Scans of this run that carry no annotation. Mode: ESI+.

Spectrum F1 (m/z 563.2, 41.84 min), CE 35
m/z (Th)	rel. int.
544.4	1.00
401.3	0.93
383.2	0.63
315.2	0.60
411.0	0.55
283.0	0.41
433.6	0.39
545.1	0.38
503.2	0.35
531.5	0.34
553.1	0.32
533.2	0.30
330.0	0.30
357.2	0.30
518.4	0.30
471.3	0.28
354.4	0.27
329.1	0.26
516.1	0.25
340.3	0.24
508.1	0.24
524.7	0.24
249.1	0.23
445.1	0.22
322.2	0.22
378.4	0.22
524.0	0.21
330.8	0.21
431.2	0.21
163.0	0.21
512.9	0.20
268.1	0.20
313.0	0.20
398.4	0.19
403.1	0.18
397.2	0.18

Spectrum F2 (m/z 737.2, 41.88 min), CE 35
m/z (Th)	rel. int.
575.2	1.00
397.1	0.05
235.0	0.04

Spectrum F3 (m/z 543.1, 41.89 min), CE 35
m/z (Th)	rel. int.
525.2	1.00
361.1	0.62
295.0	0.60
344.9	0.50
362.8	0.43
385.1	0.39
524.5	0.38
319.1	0.34
507.0	0.31
327.2	0.31
337.2	0.25
463.1	0.20
489.2	0.16
346.1	0.14
403.2	0.13
343.0	0.08
362.0	0.08
277.1	0.08
488.4	0.07
395.2	0.06
363.9	0.06
411.1	0.05
328.2	0.05
444.9	0.05
490.1	0.05
533.7	0.05
417.2	0.04
408.2	0.04

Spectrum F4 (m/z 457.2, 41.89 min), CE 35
m/z (Th)	rel. int.
281.1	1.00
365.2	0.70
439.1	0.65
253.1	0.45
263.1	0.43
342.2	0.32
413.3	0.28
189.0	0.23
337.1	0.21
347.1	0.18
421.2	0.14
207.1	0.14
239.0	0.10
161.1	0.09
235.1	0.07
301.0	0.07
341.5	0.06
411.0	0.06
318.9	0.06
171.0	0.06
273.1	0.06
403.2	0.06
329.2	0.05
393.2	0.05

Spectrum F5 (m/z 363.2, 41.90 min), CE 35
m/z (Th)	rel. int.
345.1	1.00

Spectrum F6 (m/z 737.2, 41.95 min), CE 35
m/z (Th)	rel. int.
575.0	1.00
397.1	0.07

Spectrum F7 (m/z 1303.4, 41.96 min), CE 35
m/z (Th)	rel. int.
1260.5	1.00
1253.9	0.51
1285.4	0.42

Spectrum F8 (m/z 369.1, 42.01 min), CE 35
m/z (Th)	rel. int.
176.9	1.00
207.1	0.36
351.0	0.19
144.9	0.04

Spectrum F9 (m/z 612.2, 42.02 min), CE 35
m/z (Th)	rel. int.
288.0	1.00
287.0	0.85
219.0	0.50
450.1	0.37
449.1	0.27
594.3	0.17
237.0	0.08
352.9	0.06
213.3	0.06
534.9	0.05
578.9	0.05
611.9	0.05
515.8	0.04
272.3	0.04
400.3	0.04
383.3	0.04

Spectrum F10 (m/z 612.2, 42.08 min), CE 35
m/z (Th)	rel. int.
288.1	1.00
287.0	0.77
219.0	0.50
450.1	0.41
594.1	0.41
449.2	0.20
576.3	0.12
499.3	0.06
560.3	0.06
311.2	0.05
207.2	0.05
301.6	0.04

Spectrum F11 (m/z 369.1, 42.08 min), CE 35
m/z (Th)	rel. int.
177.0	1.00
207.0	0.76
351.1	0.34
144.9	0.07
327.1	0.05
358.3	0.04

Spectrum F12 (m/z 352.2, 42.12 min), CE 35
m/z (Th)	rel. int.
249.0	1.00
283.9	0.13
230.8	0.12
248.3	0.11
104.9	0.07

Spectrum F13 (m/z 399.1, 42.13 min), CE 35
m/z (Th)	rel. int.
237.0	1.00
129.9	0.22
144.0	0.08
176.9	0.08
205.0	0.08
335.1	0.07
381.2	0.06

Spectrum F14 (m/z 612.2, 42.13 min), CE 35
m/z (Th)	rel. int.
287.0	1.00
288.0	0.81
219.1	0.65
450.1	0.52
594.1	0.51
449.1	0.31
602.8	0.25
481.1	0.18
336.9	0.17
572.7	0.16
595.3	0.14
530.2	0.12
236.8	0.11
207.0	0.10
576.1	0.10
213.2	0.10
312.3	0.10
568.2	0.09
318.1	0.09
427.0	0.08
596.3	0.07
499.2	0.07
431.7	0.07
497.3	0.07
583.1	0.06
479.8	0.06
413.4	0.06
378.2	0.06
360.7	0.06
340.6	0.06
553.9	0.05
506.9	0.05
416.3	0.05
415.3	0.05
525.7	0.05
201.1	0.04

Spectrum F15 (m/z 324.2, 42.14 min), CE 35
m/z (Th)	rel. int.
268.1	1.00

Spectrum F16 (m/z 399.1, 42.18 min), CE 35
m/z (Th)	rel. int.
236.9	1.00
130.0	0.23
143.9	0.09
177.0	0.08
205.0	0.07

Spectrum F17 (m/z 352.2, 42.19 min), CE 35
m/z (Th)	rel. int.
248.9	1.00
284.1	0.13
230.9	0.10
104.8	0.07

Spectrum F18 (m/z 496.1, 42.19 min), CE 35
m/z (Th)	rel. int.
478.1	1.00
479.3	0.42
405.4	0.41
437.0	0.38
271.2	0.33
225.3	0.33
450.0	0.23
342.0	0.20
148.8	0.20
436.1	0.17
434.5	0.17
333.1	0.17
207.4	0.16
417.1	0.16
380.3	0.16
316.2	0.15
387.5	0.15
476.7	0.13
222.9	0.13
283.1	0.13
435.5	0.13
355.2	0.12
304.1	0.11
251.0	0.11
452.2	0.11
433.1	0.10
465.3	0.10
460.4	0.10
268.9	0.10
224.1	0.09
378.0	0.09
365.2	0.08
253.4	0.07
202.5	0.07
321.3	0.06

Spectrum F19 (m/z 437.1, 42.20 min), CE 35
m/z (Th)	rel. int.
308.1	1.00
391.0	0.06

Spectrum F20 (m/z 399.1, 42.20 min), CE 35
m/z (Th)	rel. int.
238.0	1.00
237.0	0.59
131.0	0.20
129.9	0.18
206.0	0.13
144.9	0.08
144.0	0.08
382.2	0.07
176.9	0.06
177.9	0.05
334.1	0.05
207.0	0.04
205.0	0.04
336.1	0.04

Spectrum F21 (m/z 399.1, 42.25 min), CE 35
m/z (Th)	rel. int.
236.9	1.00
129.9	0.24
143.9	0.10
205.0	0.09
177.0	0.09

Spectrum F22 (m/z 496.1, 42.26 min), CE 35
m/z (Th)	rel. int.
487.7	1.00
478.0	0.99
271.3	0.80
261.4	0.57
394.2	0.52
476.2	0.51
466.5	0.50
333.9	0.46
304.2	0.43
380.5	0.42
450.1	0.41
422.0	0.39
417.2	0.38
288.6	0.36
479.2	0.32
262.0	0.32
367.0	0.29
213.2	0.28
224.2	0.27
452.4	0.26
336.3	0.24
225.0	0.24
223.2	0.21
266.0	0.20
358.5	0.20
281.0	0.18
217.0	0.15
253.1	0.15
282.9	0.15
235.9	0.13
342.1	0.13
162.2	0.11
442.1	0.11
147.9	0.11
249.0	0.10
468.1	0.10

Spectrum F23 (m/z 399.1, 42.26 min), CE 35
m/z (Th)	rel. int.
237.9	1.00
237.0	0.55
130.0	0.19
131.0	0.18
145.0	0.09
205.0	0.07
206.1	0.07
143.9	0.07
177.9	0.06
176.9	0.04
350.1	0.04

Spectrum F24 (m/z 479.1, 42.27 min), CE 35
m/z (Th)	rel. int.
237.0	1.00
398.9	0.40
447.0	0.24
205.1	0.18
177.0	0.15
461.1	0.15
144.0	0.14
448.0	0.11
317.0	0.07
416.3	0.05
188.9	0.05
229.5	0.05
414.1	0.05
204.1	0.05
160.1	0.04
450.3	0.04

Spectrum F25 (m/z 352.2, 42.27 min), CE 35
m/z (Th)	rel. int.
248.9	1.00
230.8	0.12
284.1	0.12
104.8	0.09
299.1	0.05

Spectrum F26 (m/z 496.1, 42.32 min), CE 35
m/z (Th)	rel. int.
478.3	1.00
357.1	0.68
159.0	0.59
447.3	0.43
420.8	0.39
435.9	0.34
299.5	0.34
455.0	0.33
452.2	0.30
436.7	0.29
213.1	0.29
406.5	0.29
408.4	0.27
272.1	0.25
377.2	0.24
496.0	0.24
252.7	0.22
479.3	0.21
260.0	0.21
262.1	0.20
244.4	0.20
459.2	0.19
286.4	0.18
482.4	0.18
300.3	0.18
405.3	0.18
462.4	0.16
216.8	0.16
381.3	0.15
448.2	0.15
269.2	0.14
434.2	0.14
468.5	0.13
323.0	0.13
154.9	0.12
433.4	0.12

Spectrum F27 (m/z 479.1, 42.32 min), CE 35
m/z (Th)	rel. int.
237.0	1.00
398.9	0.30
144.0	0.18
461.0	0.17
448.0	0.13
205.1	0.13
447.0	0.08
177.1	0.07
206.0	0.05

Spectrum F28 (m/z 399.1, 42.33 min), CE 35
m/z (Th)	rel. int.
238.0	1.00
237.0	0.60
129.9	0.24
131.0	0.21
206.0	0.14
144.0	0.09
145.1	0.09
177.0	0.08
205.2	0.07
178.1	0.07

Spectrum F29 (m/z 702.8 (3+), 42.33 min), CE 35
m/z (Th)	rel. int.
839.7	1.00
572.5	0.59
663.3	0.25
429.3	0.24
963.5	0.20
964.5	0.10
840.6	0.09
482.4	0.08
630.1	0.06
1143.6	0.05
634.5	0.04
994.4	0.04

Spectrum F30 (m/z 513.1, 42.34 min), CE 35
m/z (Th)	rel. int.
342.2	1.00
366.3	0.81
365.5	0.47
340.2	0.34
282.1	0.30
469.3	0.25
355.3	0.25
495.2	0.22
341.1	0.19
406.2	0.14
343.2	0.14
246.1	0.13
504.7	0.12
329.1	0.11
483.8	0.11
233.3	0.10
432.0	0.10
467.9	0.09
309.8	0.09
438.3	0.08
165.0	0.08
335.3	0.07
378.8	0.07
476.8	0.07
350.8	0.05
313.4	0.05
485.0	0.04

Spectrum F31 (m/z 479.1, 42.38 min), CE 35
m/z (Th)	rel. int.
237.0	1.00
398.9	0.33
448.1	0.31
204.9	0.12
447.0	0.11
177.1	0.10
461.2	0.09
160.0	0.09
206.0	0.07
144.0	0.05
188.9	0.05

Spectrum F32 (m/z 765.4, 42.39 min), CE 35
m/z (Th)	rel. int.
385.2	1.00
595.4	0.36
690.5	0.21
288.2	0.05

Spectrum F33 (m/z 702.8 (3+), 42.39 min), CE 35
m/z (Th)	rel. int.
839.8	1.00
572.4	0.34
429.3	0.24
663.2	0.23
963.5	0.22
573.0	0.14
964.5	0.07
840.7	0.06
482.5	0.05
634.5	0.05
737.2	0.05
563.6	0.05
430.3	0.05
1143.7	0.04
609.3	0.04
535.4	0.04

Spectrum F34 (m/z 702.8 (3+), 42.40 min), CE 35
m/z (Th)	rel. int.
839.7	1.00
572.5	0.53
663.2	0.25
963.5	0.25
429.2	0.24
482.3	0.08
964.6	0.06
535.4	0.06
563.4	0.05
736.9	0.05
888.2	0.05
634.3	0.05
741.4	0.04
1143.7	0.04

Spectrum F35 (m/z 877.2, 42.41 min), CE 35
m/z (Th)	rel. int.
832.0	1.00
842.9	0.77
855.2	0.57
482.5	0.49
719.8	0.47
715.0	0.45
647.1	0.42
824.3	0.41
859.3	0.40
810.3	0.39
841.8	0.38
706.2	0.34
721.0	0.33
757.8	0.33
856.6	0.31
443.0	0.28
851.7	0.27
756.4	0.27
531.1	0.24
538.5	0.23
712.8	0.21
490.2	0.20
848.0	0.18
295.2	0.18
533.4	0.14
446.1	0.14
855.9	0.13
298.1	0.13
779.5	0.13
658.3	0.13
807.1	0.13
858.6	0.11
509.3	0.09
850.7	0.09
356.2	0.08
407.4	0.06

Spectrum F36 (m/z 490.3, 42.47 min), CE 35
m/z (Th)	rel. int.
426.3	1.00
470.8	0.99
481.2	0.64
473.0	0.57
302.2	0.50
462.1	0.45
404.5	0.36
472.0	0.35
361.1	0.31
458.1	0.31
260.0	0.29
339.3	0.26
147.8	0.23
444.2	0.23
319.9	0.20
240.2	0.18
325.3	0.18
459.2	0.17
315.8	0.17
174.9	0.16
322.2	0.16
370.3	0.16
455.5	0.15
330.1	0.15
265.9	0.14
358.4	0.13
294.0	0.13
406.9	0.12
335.2	0.12
287.5	0.11
349.2	0.10
431.8	0.09
237.9	0.08
284.1	0.07

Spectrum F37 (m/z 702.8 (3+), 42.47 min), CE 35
m/z (Th)	rel. int.
840.2	1.00
572.5	0.78
839.5	0.77
429.2	0.44
663.4	0.33
963.5	0.28
964.4	0.13
563.4	0.09
482.3	0.09
741.7	0.08
634.4	0.07
430.3	0.06
994.3	0.06
630.2	0.06
522.9	0.05
535.3	0.05
888.2	0.05

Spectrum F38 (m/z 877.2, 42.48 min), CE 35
m/z (Th)	rel. int.
581.4	1.00
815.1	0.77
827.2	0.66
530.8	0.55
631.1	0.53
718.1	0.49
853.4	0.45
828.4	0.44
823.1	0.42
714.1	0.35
483.3	0.34
649.5	0.32
858.5	0.31
653.5	0.21
766.3	0.20
488.6	0.18
252.0	0.18
789.1	0.18
852.1	0.18
832.5	0.17
674.1	0.17
645.3	0.17
470.2	0.14
369.0	0.11
786.3	0.09

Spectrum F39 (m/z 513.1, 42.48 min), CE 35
m/z (Th)	rel. int.
342.2	1.00
366.3	0.24
343.2	0.19
340.2	0.14
495.2	0.13
341.2	0.09
494.3	0.07
393.0	0.07
438.5	0.07
251.9	0.06
310.1	0.05
423.2	0.04

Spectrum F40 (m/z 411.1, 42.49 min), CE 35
m/z (Th)	rel. int.
393.2	1.00
349.1	0.04

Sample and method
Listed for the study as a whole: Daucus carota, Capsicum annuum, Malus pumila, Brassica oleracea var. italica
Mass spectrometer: LTQ-FT (Thermo Fisher Scientific)
This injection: tissue: shoot; isolate: KDRI2022_SE62_KP005; organism: Brassica rapa var. pekinensis
Dataset: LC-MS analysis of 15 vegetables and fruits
